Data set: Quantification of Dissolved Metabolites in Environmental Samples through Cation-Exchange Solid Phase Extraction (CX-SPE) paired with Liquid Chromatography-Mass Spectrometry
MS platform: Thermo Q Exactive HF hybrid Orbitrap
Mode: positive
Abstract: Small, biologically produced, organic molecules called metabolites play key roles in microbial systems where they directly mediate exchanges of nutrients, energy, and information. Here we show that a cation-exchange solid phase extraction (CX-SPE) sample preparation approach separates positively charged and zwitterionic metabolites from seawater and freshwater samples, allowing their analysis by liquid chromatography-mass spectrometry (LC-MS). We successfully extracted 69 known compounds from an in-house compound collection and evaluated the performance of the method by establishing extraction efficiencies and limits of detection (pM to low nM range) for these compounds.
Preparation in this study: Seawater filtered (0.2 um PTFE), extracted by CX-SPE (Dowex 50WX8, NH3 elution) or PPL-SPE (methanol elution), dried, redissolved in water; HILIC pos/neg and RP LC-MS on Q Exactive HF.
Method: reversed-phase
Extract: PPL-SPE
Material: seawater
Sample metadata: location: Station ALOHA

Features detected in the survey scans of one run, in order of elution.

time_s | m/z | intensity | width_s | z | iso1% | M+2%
38 | 137.998 | 5.2e5 | 2 | - | - | -
39 | 271.919 | 5.4e5 | 1 | - | - | -
39 | 281.898 | 5.4e5 | 1 | - | - | -
39 | 298.879 | 5.4e5 | 1 | - | - | -
39 | 396.815 | 5.1e5 | 2 | - | - | -
39 | 327.794 | 5.0e5 | 2 | - | - | -
39 | 315.811 | 4.9e5 | 2 | - | - | -
39 | 312.859 | 4.0e5 | 1 | - | - | -
39 | 306.825 | 3.8e5 | 1 | - | - | -
39 | 339.820 | 3.5e5 | 1 | - | - | -
39 | 386.707 | 5.4e5 | 2 | - | - | -
39 | 406.765 | 5.3e5 | 2 | - | - | -
39 | 386.786 | 5.0e5 | 1 | - | - | -
39 | 216.939 | 4.9e5 | 2 | - | - | -
39 | 308.865 | 4.8e5 | 2 | - | - | -
39 | 227.923 | 4.7e5 | 3 | - | - | -
39 | 400.731 | 4.7e5 | 2 | - | - | -
39 | 456.692 | 4.6e5 | 2 | - | - | -
39 | 326.752 | 4.4e5 | 2 | - | - | -
39 | 288.851 | 4.2e5 | 1 | - | - | -
39 | 404.768 | 3.5e5 | 1 | - | - | -
39 | 335.826 | 3.3e5 | 1 | - | - | -
39 | 161.933 | 3.3e5 | 2 | - | - | -
40 | 279.847 | 5.5e5 | 3 | - | - | -
40 | 340.775 | 5.4e5 | 2 | - | - | -
40 | 562.579 | 5.4e5 | 1 | - | - | -
40 | 446.663 | 5.4e5 | 2 | - | - | -
40 | 516.647 | 5.4e5 | 2 | - | - | -
40 | 502.624 | 5.3e5 | 2 | - | - | -
40 | 318.791 | 4.9e5 | 2 | - | - | -
40 | 487.690 | 4.9e5 | 1 | - | - | -
40 | 564.576 | 4.9e5 | 2 | - | - | -
40 | 572.608 | 4.9e5 | 2 | - | - | -
40 | 394.739 | 4.8e5 | 2 | - | - | -
40 | 370.801 | 4.8e5 | 2 | - | - | -
40 | 444.666 | 4.5e5 | 1 | - | - | -
40 | 285.881 | 4.4e5 | 2 | - | - | -
40 | 570.612 | 4.4e5 | 2 | - | - | -
40 | 412.714 | 4.3e5 | 2 | - | - | -
40 | 298.775 | 4.2e5 | 4 | - | - | -
40 | 520.599 | 4.2e5 | 2 | - | - | -
40 | 335.808 | 4.1e5 | 3 | - | - | -
40 | 402.685 | 4.1e5 | 2 | - | - | -
40 | 620.538 | 4.1e5 | 2 | - | - | -
40 | 622.536 | 3.9e5 | 1 | - | - | -
40 | 293.827 | 3.9e5 | 2 | - | - | -
40 | 630.568 | 3.8e5 | 2 | - | - | -
40 | 462.641 | 3.8e5 | 2 | - | - | -
40 | 202.874 | 3.7e5 | 4 | - | - | -
40 | 522.596 | 3.7e5 | 1 | - | - | -
40 | 485.693 | 3.6e5 | 1 | - | - | -
40 | 578.558 | 3.4e5 | 1 | - | - | -
40 | 489.687 | 3.1e5 | 2 | - | - | -
40 | 470.672 | 2.8e5 | 2 | - | - | -
40 | 250.840 | 5.3e5 | 3 | - | - | -
40 | 474.692 | 4.7e5 | 3 | - | - | -
40 | 538.642 | 4.6e5 | 4 | - | - | -
40 | 306.808 | 3.8e5 | 3 | - | - | -
40 | 331.814 | 3.7e5 | 1 | - | - | -
40 | 316.794 | 3.7e5 | 2 | - | - | -
40 | 400.749 | 3.7e5 | 6 | - | - | -
40 | 407.747 | 3.4e5 | 2 | - | - | -
40 | 434.708 | 3.3e5 | 2 | - | - | -
40 | 194.842 | 3.1e5 | 2 | - | - | -
40 | 532.651 | 3.1e5 | 2 | - | - | -
40 | 632.565 | 3.1e5 | 1 | - | - | -
40 | 196.875 | 2.5e5 | 2 | - | - | -
40 | 308.758 | 3.7e5 | 2 | - | - | -
40 | 482.680 | 2.8e5 | 3 | - | - | -
40 | 652.562 | 5.5e5 | 3 | - | - | -
40 | 654.559 | 5.4e5 | 3 | - | - | -
40 | 399.706 | 5.1e5 | 2 | - | - | -
40 | 364.724 | 5.1e5 | 3 | - | - | -
40 | 818.406 | 5.1e5 | 2 | - | - | -
40 | 650.565 | 4.4e5 | 3 | - | - | -
40 | 422.681 | 3.9e5 | 2 | - | - | -
40 | 598.598 | 3.8e5 | 3 | - | - | -
40 | 712.518 | 3.7e5 | 3 | - | - | -
40 | 480.639 | 3.6e5 | 3 | - | - | -
40 | 394.714 | 3.4e5 | 2 | - | - | -
40 | 306.761 | 3.3e5 | 2 | - | - | -
40 | 250.800 | 3.2e5 | 2 | - | - | -
41 | 878.361 | 5.4e5 | 2 | - | - | -
41 | 720.462 | 5.3e5 | 2 | - | - | -
41 | 876.365 | 5.3e5 | 2 | - | - | -
41 | 826.438 | 5.0e5 | 2 | - | - | -
41 | 580.580 | 5.0e5 | 2 | - | - | -
41 | 760.447 | 4.9e5 | 2 | - | - | -
41 | 598.554 | 4.9e5 | 2 | - | - | -
41 | 438.684 | 4.1e5 | 2 | - | - | -
41 | 366.717 | 4.0e5 | 2 | - | - | -
41 | 758.451 | 3.8e5 | 2 | - | - | -
41 | 714.471 | 3.8e5 | 2 | - | - | -
41 | 856.371 | 3.7e5 | 2 | - | - | -
41 | 710.521 | 3.3e5 | 3 | - | - | -
41 | 656.556 | 3.3e5 | 2 | - | - | -
41 | 854.374 | 2.7e5 | 2 | - | - | -
41 | 874.367 | 2.7e5 | 1 | - | - | -
41 | 730.473 | 2.3e5 | 1 | - | - | -
41 | 400.705 | 5.5e5 | 2 | - | - | -
